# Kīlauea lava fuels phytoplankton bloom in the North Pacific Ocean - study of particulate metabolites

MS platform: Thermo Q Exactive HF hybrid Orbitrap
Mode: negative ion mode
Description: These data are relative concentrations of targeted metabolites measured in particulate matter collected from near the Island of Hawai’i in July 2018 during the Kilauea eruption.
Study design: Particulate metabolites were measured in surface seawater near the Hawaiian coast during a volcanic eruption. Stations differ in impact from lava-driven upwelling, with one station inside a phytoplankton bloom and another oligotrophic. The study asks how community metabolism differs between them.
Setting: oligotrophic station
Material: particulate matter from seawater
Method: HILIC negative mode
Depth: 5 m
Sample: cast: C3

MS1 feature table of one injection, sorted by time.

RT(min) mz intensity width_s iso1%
3.07 167.8360 1.2e5 17 -
3.07 127.8963 6.4e4 8 -
3.07 340.9078 5.5e4 7 -
3.08 209.0453 1.2e5 21 -
3.08 203.8687 1.1e5 12 -
3.10 560.8765 3.4e5 16 -
3.10 169.8333 1.7e5 10 -
3.12 562.8748 1.8e5 7 -
3.12 346.8723 1.7e5 15 -
3.12 348.8700 1.3e5 24 -
3.12 205.8670 1.1e5 9 -
3.12 60.9793 1.0e5 10 -
3.12 129.0912 5.8e4 8 -
3.13 426.8393 1.8e5 7 -
3.13 428.8376 1.4e5 11 -
3.13 212.8345 1.1e5 8 -
3.13 214.8326 9.2e4 8 -
3.13 171.8308 6.4e4 11 -
3.15 132.8669 1.6e5 13 -
3.15 61.0358 1.5e5 38 -
3.15 196.9032 8.3e4 13 -
3.15 127.0027 7.8e4 14 -
3.16 125.8990 1.4e5 15 -
3.16 366.0357 1.2e5 59 -
3.18 250.1450 8.6e4 7 -
3.18 227.0575 5.8e4 6 -
3.19 140.0095 2.4e5 19 -
3.19 61.0090 1.0e5 35 -
3.19 246.0575 9.4e4 60 -
3.19 60.9739 8.3e4 12 -
3.19 129.0547 5.7e4 8 -
3.23 214.0801 2.7e5 57 -
3.23 60.9475 2.1e5 28 -
3.23 182.0123 9.8e4 36 -
3.23 61.0365 7.9e4 8 -
3.23 152.0346 7.6e4 18 -
3.23 157.0116 7.1e4 13 -
3.23 86.0236 5.3e4 8 -
3.23 117.0547 4.9e4 8 -
3.24 121.9818 1.0e5 6 -
3.26 61.0270 1.7e5 21 -
3.26 165.0186 7.5e4 6 -
3.26 239.1068 5.6e4 11 -
3.27 60.9743 8.8e4 5 -
3.27 325.1848 7.7e4 14 -
3.29 75.0076 3.3e5 58 -
3.29 117.9276 3.0e5 153 -
3.30 61.0104 1.0e5 7 -
3.30 311.1692 8.4e4 20 -
3.30 63.9995 7.7e4 9 -
3.30 148.1123 5.7e4 6 -
3.33 377.1429 1.3e5 26 -
3.35 117.0183 6.7e4 17 -
3.37 83.0239 3.5e5 4 -
3.37 91.0290 1.3e5 11 -
3.37 82.0399 1.2e5 10 -
3.37 151.0394 4.3e4 10 -
3.38 126.9040 9.7e4 10 -
3.38 154.9922 6.8e4 12 -
3.40 212.9375 8.1e4 9 -
3.40 260.1294 4.6e4 8 -
3.41 196.9101 1.8e5 13 -
3.41 61.0270 1.5e5 4 -
3.41 87.0076 5.5e4 10 -
3.46 133.9908 3.4e5 16 -
3.46 156.9957 7.2e4 22 -
3.48 227.7686 1.2e5 6 -
3.48 60.9792 1.2e5 18 -
3.48 61.0044 9.4e4 8 -
3.49 107.0352 3.2e5 8 -
3.49 109.0397 2.5e5 7 -
3.49 61.0025 2.4e5 5 -
3.49 99.9246 1.4e5 74 -
3.57 60.9668 1.5e5 11 -
3.59 137.0267 8.6e4 11 -
3.60 61.0360 1.3e5 15 -
3.62 311.1692 8.0e4 10 -
3.63 227.7699 1.2e5 20 -
3.63 148.1124 7.0e4 20 -
3.65 235.1214 1.4e5 57 -
3.66 60.8695 3.5e5 7 -
3.66 141.0741 1.7e5 10 -
3.66 280.2650 1.1e5 41 -
3.66 136.9905 7.9e4 8 -
3.68 98.0236 9.3e4 65 -
3.70 61.0013 3.1e5 9 -
3.70 61.0270 1.9e5 10 -
3.70 61.0094 1.2e5 15 -
3.70 79.9562 9.9e4 90 -
3.70 72.9919 8.0e4 9 -
3.70 129.0547 7.8e4 14 -
3.73 107.0352 9.7e4 10 -
3.73 117.0184 9.4e4 16 -
3.73 239.1130 6.5e4 63 -
3.73 196.9031 5.5e4 9 -
3.74 60.9738 1.1e5 17 -
3.74 212.9375 7.6e4 42 -
3.76 199.1699 1.3e5 81 -
3.76 238.1088 8.9e4 21 -
3.76 115.0391 6.9e4 10 -
